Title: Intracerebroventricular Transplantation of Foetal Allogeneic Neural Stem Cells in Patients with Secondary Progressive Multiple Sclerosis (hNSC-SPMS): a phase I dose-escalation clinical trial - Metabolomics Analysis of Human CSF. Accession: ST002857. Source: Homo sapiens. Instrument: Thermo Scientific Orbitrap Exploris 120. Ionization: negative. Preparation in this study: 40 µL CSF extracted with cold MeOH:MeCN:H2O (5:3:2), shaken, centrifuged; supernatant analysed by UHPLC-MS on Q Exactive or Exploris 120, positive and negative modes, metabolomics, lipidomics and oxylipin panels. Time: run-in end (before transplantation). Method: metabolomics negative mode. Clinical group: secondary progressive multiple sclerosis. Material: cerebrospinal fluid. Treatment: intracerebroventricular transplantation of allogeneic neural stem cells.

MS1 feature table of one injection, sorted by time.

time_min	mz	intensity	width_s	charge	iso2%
2.53	588.341	8.9e4	4	-	-
2.53	669.298	8.3e4	5	-	-
2.53	376.024	6.4e4	2	-	-
2.53	132.868	1.2e6	14	-	-
2.53	417.341	4.8e5	6	-	-
2.53	669.120	3.3e5	3	-	-
2.53	392.309	2.9e5	6	-	-
2.53	342.178	1.8e5	4	-	-
2.53	579.357	9.9e4	5	-	-
2.53	393.296	7.8e4	4	-	-
2.53	551.362	7.3e4	2	-	-
2.54	536.381	2.6e5	5	1	-
2.54	377.290	2.2e5	6	-	-
2.54	160.937	1.7e5	2	-	-
2.54	157.123	1.3e5	3	-	-
2.54	596.102	1.2e5	2	-	-
2.54	597.098	1.1e5	1	-	-
2.54	167.837	9.3e4	3	-	-
2.54	589.337	9.2e4	2	-	-
2.54	128.035	9.0e4	5	-	-
2.54	215.033	7.6e4	3	-	-
2.54	567.088	1.1e6	1	1	26
2.54	575.070	9.9e5	1	1	48
2.54	557.060	9.6e5	1	1	48
2.54	602.089	3.8e5	1	1	-
2.54	659.081	3.0e5	1	1	-
2.54	662.056	2.5e5	1	-	-
2.54	761.328	2.3e5	1	-	-
2.54	716.996	1.6e5	1	-	-
2.54	657.029	1.4e5	1	-	-
2.54	579.070	9.0e4	4	-	-
2.54	131.035	7.4e4	3	-	-
2.54	955.123	6.4e4	3	-	-
2.55	213.186	1.0e6	1	1	-
2.55	543.481	3.7e5	1	-	-
2.55	159.942	1.2e5	5	-	-
2.55	661.025	1.0e5	2	-	-
2.55	309.174	9.8e4	6	-	-
2.55	820.563	8.0e4	5	-	-
2.55	367.270	7.3e4	2	-	-
2.55	510.060	7.4e5	1	1	28
2.55	575.175	2.4e5	1	1	-
2.55	134.047	1.0e5	5	-	-
2.55	614.358	7.8e4	3	-	-
2.55	649.089	5.9e5	1	-	-
2.55	651.086	4.7e5	1	1	-
2.55	487.034	4.3e5	1	-	-
2.55	650.089	4.0e5	1	-	-
2.55	659.027	3.2e5	1	-	-
2.55	226.007	2.7e5	1	-	-
2.55	676.108	2.0e5	1	-	-
2.55	785.054	1.6e5	1	1	103
2.55	792.576	1.3e5	5	-	-
2.55	526.060	1.1e5	2	-	-
2.55	571.112	7.1e4	3	-	-
2.56	537.095	8.6e4	2	-	-
2.56	377.004	3.1e5	1	-	-
2.56	594.080	2.6e5	1	-	-
2.57	553.109	9.2e5	1	1	-
2.57	159.939	8.8e5	18	-	-
2.57	671.045	7.5e5	1	-	-
2.57	727.084	5.8e5	1	-	-
2.57	156.945	3.0e5	16	-	-
2.57	211.046	1.2e6	1	-	-
2.57	150.009	1.1e6	1	-	-
2.57	300.026	9.4e5	1	-	-
2.57	227.022	9.0e5	1	-	-
2.57	91.021	7.9e5	2	-	-
2.57	226.062	7.6e5	1	-	-
2.57	126.905	7.1e5	4	-	-
2.57	321.063	6.8e5	1	-	-
2.57	74.990	6.7e5	1	-	-
2.57	359.047	6.3e5	1	-	-
2.57	74.991	5.4e5	2	-	-
2.57	551.148	5.1e5	1	-	-
2.57	672.100	4.3e5	3	-	-
2.57	299.099	3.6e5	2	-	-
2.57	160.937	3.5e5	3	-	-
2.57	242.038	2.6e5	2	-	-
2.57	804.575	2.5e5	3	-	-
2.57	729.084	2.2e5	2	-	-
2.58	297.243	6.6e5	2	-	-
2.58	136.863	4.8e5	5	-	-
2.58	87.009	4.4e5	2	-	-
2.58	314.083	3.4e5	4	-	-
2.58	312.172	3.2e5	4	-	-
2.58	118.933	9.1e5	18	-	-
2.58	134.866	7.1e5	8	-	-
2.59	897.185	7.9e5	1	1	-
2.59	896.184	7.1e5	1	-	-
2.59	297.153	6.7e5	18	-	-
2.59	844.607	6.3e5	3	-	-
2.59	676.108	6.0e5	1	-	-
2.59	283.264	5.3e5	12	-	-
2.59	595.102	5.0e5	2	-	-
2.59	953.123	4.8e5	2	-	-
2.59	587.339	4.6e5	3	1	-
2.59	585.528	3.7e5	2	-	-
2.59	611.384	3.4e5	2	-	-
2.59	593.373	3.3e5	5	-	-
2.59	819.595	2.5e5	3	-	-
2.59	366.218	2.4e5	2	-	-
2.59	701.594	2.1e5	3	-	-
2.59	377.299	2.2e5	6	-	-
2.59	125.900	1.9e5	2	-	-
2.59	677.549	1.7e5	1	-	-
2.59	535.413	1.5e5	1	-	-
2.60	306.201	1.8e5	2	-	-
2.60	277.184	1.1e5	7	-	-
2.60	519.104	4.2e5	2	1	-
2.60	645.131	2.5e5	2	1	-
2.60	374.045	2.3e5	1	-	-
2.60	669.175	2.1e5	2	1	-
2.60	366.222	1.8e5	2	-	-
2.60	720.150	1.8e5	4	-	-
2.60	301.023	1.8e5	3	-	-
2.60	135.895	1.6e5	5	-	-
2.60	943.184	1.5e5	3	-	-
2.60	466.310	1.0e5	2	-	-
2.60	877.508	9.5e4	1	-	-
2.60	425.071	2.1e5	5	-	-
2.60	816.576	1.1e5	10	-	-
2.60	669.121	9.1e4	2	-	-
2.60	557.059	8.8e4	2	-	-
2.60	648.128	6.3e4	2	-	-
2.61	445.085	1.2e6	1	1	-
2.61	513.088	6.7e5	1	1	62
2.61	537.132	4.2e5	1	1	21
2.61	387.061	2.9e5	1	-	-
2.61	477.111	2.9e5	1	-	-
2.61	609.153	1.0e5	2	-	-
2.61	146.035	8.0e4	4	-	-
2.61	359.047	6.5e4	2	-	-
2.61	573.091	1.2e6	3	1	51
2.61	674.129	5.0e5	1	1	-
2.61	651.104	3.1e5	1	-	-
2.61	120.032	2.4e5	12	-	-
2.61	655.422	2.2e5	1	-	-
2.61	298.051	1.5e5	4	-	-
2.61	659.027	1.5e5	1	-	-
2.61	672.045	1.5e5	2	-	-
2.61	159.942	1.1e5	3	-	-
2.61	785.054	1.0e5	2	-	-
2.61	168.989	8.8e4	10	-	-
2.61	655.050	7.9e4	3	-	-
2.61	657.048	7.4e4	2	-	-
2.61	80.002	7.1e4	2	-	-
2.61	282.995	6.2e4	1	-	-
2.62	372.065	9.6e5	1	-	-
2.62	373.063	8.0e5	1	-	-
2.62	389.076	6.2e5	1	1	-
2.62	357.014	4.7e5	2	1	21
2.62	298.046	4.1e5	2	-	-
2.62	277.217	3.2e5	1	-	-
2.62	600.110	2.7e5	2	1	32
2.62	167.020	2.6e5	2	-	-
2.62	451.058	1.1e5	1	-	-
2.62	535.098	1.0e5	2	-	-
2.62	357.050	8.0e4	2	-	-
2.62	318.980	7.7e4	1	-	-
2.62	129.019	6.2e4	2	-	-
2.62	136.863	3.3e5	4	-	-
2.62	673.043	1.2e5	2	-	-
2.62	953.176	9.1e4	2	-	-
2.62	579.357	7.6e4	4	-	-
2.62	493.070	6.6e4	2	-	-
2.63	391.315	8.5e5	12	1	-
2.63	391.019	5.0e5	2	1	16
2.63	449.044	4.4e5	2	-	-
2.63	553.109	3.1e5	2	1	35
2.63	581.104	2.3e5	2	1	-
2.63	593.079	2.3e5	2	-	-
2.63	450.043	2.2e5	2	-	-
2.63	377.004	1.9e5	1	-	-
2.63	451.040	1.5e5	2	-	-
2.63	655.159	1.0e5	2	-	-
2.63	579.071	8.7e4	4	-	-
2.63	361.278	7.8e4	8	-	-
2.63	725.087	1.2e6	1	1	68
2.63	616.105	6.6e5	2	1	31
2.63	327.233	5.0e5	1	-	-
2.63	595.102	4.7e5	1	1	29
2.63	676.108	4.1e5	1	1	37
2.63	392.309	3.5e5	11	-	-
2.63	753.226	2.8e5	1	1	-
2.63	671.045	2.4e5	1	-	-
2.63	731.048	2.3e5	1	1	-
2.63	752.106	1.9e5	3	-	-
2.63	613.076	1.7e5	2	1	-
2.63	467.124	1.5e5	2	-	-
2.63	654.086	1.2e5	3	-	-
2.63	451.023	1.1e5	2	-	-
2.63	650.053	1.0e5	1	-	-
2.63	157.123	9.6e4	4	-	-
2.63	133.992	7.8e4	9	-	-
2.63	571.112	7.8e4	4	-	-
2.63	142.020	7.3e4	3	-	-
2.63	467.053	7.2e4	1	-	-
2.63	113.989	6.7e4	4	-	-
2.64	931.131	4.6e5	5	1	-
2.64	804.107	4.1e5	5	-	-
2.64	681.296	3.9e5	1	-	-
2.64	671.268	2.6e5	1	1	-
2.64	651.050	1.3e5	2	-	-
2.64	786.110	1.3e5	5	-	-
2.64	807.045	7.2e4	1	-	-
2.64	947.143	7.0e4	2	-	-
2.64	241.072	9.7e4	7	-	-
2.64	787.146	9.1e4	3	-	-
2.64	222.125	6.9e4	2	-	-
2.64	65.015	4.8e5	2	-	-
2.64	569.497	2.1e5	1	-	-
2.64	349.055	1.5e5	7	-	-
2.64	956.151	1.2e5	7	-	-
2.64	537.114	8.9e4	3	-	-
2.64	266.151	7.7e4	5	-	-
2.64	808.158	6.6e4	1	-	-
2.65	647.110	1.2e6	1	1	65
2.65	674.129	4.8e5	1	1	43
2.65	299.044	3.6e5	2	-	-
2.65	805.105	3.1e5	8	-	-
2.65	819.137	2.6e5	1	1	47
2.65	316.075	8.3e4	2	-	-
2.65	474.388	7.2e4	2	-	-
2.65	315.058	3.4e5	2	-	-
2.65	657.139	3.1e5	1	1	-
2.65	611.133	1.2e5	1	-	-
2.65	298.156	9.1e4	5	-	-
2.65	387.275	8.3e4	2	-	-
2.66	861.075	8.9e5	4	1	54
2.66	537.132	5.6e5	1	1	-
2.66	929.133	4.8e5	6	1	-
2.66	159.942	1.5e5	2	-	-
2.66	786.145	1.2e5	2	-	-
2.66	958.150	1.1e5	6	-	-
2.66	730.085	1.1e5	3	-	-
2.66	725.087	9.6e5	1	1	69
2.66	803.106	4.8e5	6	-	-
2.66	515.084	2.2e5	1	-	-
2.66	93.021	1.5e5	7	-	-
2.66	753.105	1.4e5	2	-	-
2.66	833.171	7.8e4	2	-	-
2.66	163.040	7.3e4	5	-	-
2.67	375.276	6.1e5	1	1	-
2.67	513.088	3.9e5	1	-	-
2.67	351.231	1.2e5	1	-	-
2.67	734.096	1.2e6	1	1	-
2.67	866.071	7.7e4	3	-	-
2.68	180.034	1.7e5	9	-	-
2.68	160.937	1.6e5	4	-	-
2.68	115.004	1.4e5	2	-	-
2.68	156.912	1.2e5	4	-	-
2.68	160.943	1.1e5	3	-	-
2.68	754.104	1.1e5	1	-	-
2.68	156.001	1.1e5	1	-	-
2.68	187.098	1.1e5	2	-	-
2.68	221.067	8.5e4	2	-	-
2.68	84.951	6.4e4	5	-	-
2.68	325.184	1.0e6	21	-	-
2.68	374.117	8.8e5	2	1	-
2.68	358.104	7.5e5	2	1	-
2.68	216.854	7.0e5	22	-	-
2.68	281.070	6.9e5	2	-	-
2.68	127.001	5.9e5	1	-	-
2.68	375.114	5.4e5	2	-	-
2.68	593.177	5.1e5	1	1	-
2.68	99.926	4.7e5	16	-	-
2.68	659.027	4.0e5	1	1	-
2.68	88.004	3.7e5	2	-	-
2.68	521.137	3.6e5	2	1	-
2.68	103.040	3.3e5	1	-	-
2.68	165.019	2.9e5	2	-	-
2.68	136.863	2.8e5	2	-	-
2.68	163.040	2.7e5	1	-	-
2.68	129.056	2.5e5	2	-	-
2.68	94.981	2.5e5	2	-	-
2.68	149.061	2.4e5	2	-	-
2.68	256.236	2.4e5	1	-	-
2.68	167.020	2.4e5	2	-	-
2.68	285.083	2.3e5	2	-	-
2.68	128.035	2.2e5	2	-	-
2.68	143.991	2.2e5	1	-	-
2.68	317.037	2.1e5	1	-	-
2.68	454.274	1.8e5	1	-	-
2.68	785.053	1.7e5	1	-	-
2.68	171.103	1.5e5	4	-	-
2.68	241.217	1.4e5	2	-	-
2.68	749.077	1.3e5	2	-	-
2.68	340.203	1.3e5	4	-	-
2.68	115.040	1.3e5	3	-	-
2.68	826.143	1.3e5	1	-	-
2.68	143.035	1.2e5	2	-	-
2.68	535.403	1.2e5	2	-	-
2.68	240.077	1.2e5	2	-	-
2.68	825.142	1.2e5	4	-	-
2.68	214.859	1.2e5	3	-	-
2.68	613.560	1.1e5	1	-	-
2.68	71.014	1.1e5	7	-	-
2.68	279.164	1.1e5	5	-	-
2.68	143.071	1.0e5	2	-	-
2.68	365.088	9.5e4	3	-	-
2.68	89.042	9.4e4	1	-	-
2.68	194.906	9.1e4	3	-	-
2.68	98.025	9.1e4	3	-	-
2.68	391.289	8.8e4	8	-	-
2.68	277.051	8.6e4	3	-	-
2.68	261.985	8.3e4	10	-	-
2.68	291.200	7.9e4	7	-	-
2.68	534.354	7.6e4	7	-	-
2.68	820.600	7.6e4	3	-	-
2.68	817.579	7.1e4	3	-	-
2.68	173.046	7.0e4	4	-	-
2.68	199.007	6.8e4	3	-	-
2.68	112.999	6.7e4	2	-	-
2.68	147.019	6.2e4	4	-	-
2.69	227.202	8.9e5	2	-	-
2.69	731.067	6.9e5	2	1	46
2.69	221.121	5.1e5	11	-	-
2.69	248.080	3.9e5	18	-	-
2.69	786.055	2.3e5	1	-	-
2.69	101.024	2.1e5	5	-	-
2.69	201.958	2.0e5	3	-	-
2.69	121.030	1.8e5	3	-	-
2.69	159.942	1.7e5	2	-	-
2.69	669.121	1.5e5	2	-	-
2.69	112.955	1.4e5	2	-	-
2.69	125.900	1.4e5	8	-	-
2.69	390.076	1.2e5	2	-	-
2.69	767.044	1.2e5	1	-	-
2.69	159.066	1.1e5	3	-	-
2.69	805.579	1.0e5	7	-	-
2.69	171.139	9.0e4	11	-	-
2.69	408.269	8.0e4	3	-	-
2.69	73.030	6.7e4	3	-	-
2.69	431.087	3.9e5	2	1	-
2.69	831.595	1.1e5	5	-	-
2.69	372.294	8.8e4	9	-	-
2.69	160.038	1.1e5	6	-	-
2.69	391.073	9.5e4	3	-	-
2.70	372.065	9.3e5	1	-	-
2.70	300.026	9.3e5	1	-	-
2.70	373.063	6.8e5	1	1	-
2.70	389.076	5.3e5	2	-	-
2.70	298.047	3.2e5	1	-	-
2.70	431.033	3.1e5	3	1	-
2.70	463.059	2.7e5	1	1	-
2.70	649.107	1.2e5	2	-	-
2.70	281.249	1.2e5	9	-	-
2.70	525.112	1.0e5	1	-	-
2.70	821.117	9.4e5	3	1	63
2.70	857.093	7.5e5	3	1	97
2.70	598.082	1.1e5	2	-	-
2.70	885.113	7.6e4	2	-	-
2.71	717.105	1.2e6	1	1	37
2.71	521.083	7.9e5	2	-	-
2.71	790.036	6.3e5	1	1	24
2.71	789.036	6.2e5	1	-	-
2.71	523.062	2.3e5	2	1	-
2.71	649.090	1.7e5	2	-	-
2.71	651.086	1.3e5	1	-	-
2.71	467.124	1.2e5	3	-	-
2.71	596.102	7.8e4	1	-	-
2.71	146.035	7.5e4	4	-	-
2.71	341.196	7.3e4	2	-	-
2.71	581.049	1.2e5	4	-	-
2.72	535.413	1.3e5	2	-	-
2.72	655.068	9.0e4	3	-	-
2.72	579.070	8.9e4	1	-	-
2.72	391.306	1.1e6	11	-	-
2.72	523.080	2.4e5	2	-	-
2.72	275.054	1.5e5	6	-	-
2.72	418.344	1.2e5	4	-	-
2.72	392.317	1.2e5	2	-	-
2.72	579.125	1.1e5	4	-	-
2.72	163.040	1.0e5	2	-	-
2.72	617.482	1.0e5	5	-	-
2.72	474.388	8.1e4	4	-	-
2.72	966.197	6.6e4	4	-	-
2.73	509.362	1.0e6	3	-	-
2.73	645.130	6.3e5	4	1	51
2.73	609.154	2.8e5	3	1	35
2.73	368.266	2.7e5	4	-	-
2.73	377.290	2.5e5	6	1	-
2.73	225.008	1.4e5	2	-	-
2.73	403.325	1.3e5	11	-	-
2.73	433.317	1.2e5	2	-	-
2.73	331.159	1.2e5	1	-	-
2.73	594.375	1.0e5	2	-	-
2.73	179.056	9.8e4	6	-	-
2.73	793.579	9.4e4	10	-	-
2.73	846.618	7.9e4	8	-	-
2.73	128.933	7.2e4	5	-	-
2.73	485.271	7.0e4	2	-	-
2.73	778.560	7.0e4	5	-	-
2.73	303.233	6.6e5	1	-	-
2.73	463.328	5.6e5	1	1	-
2.73	351.231	5.5e5	1	-	-
2.73	361.260	4.8e5	2	-	-
2.73	323.190	3.5e5	1	-	-
2.73	439.283	2.9e5	1	-	-
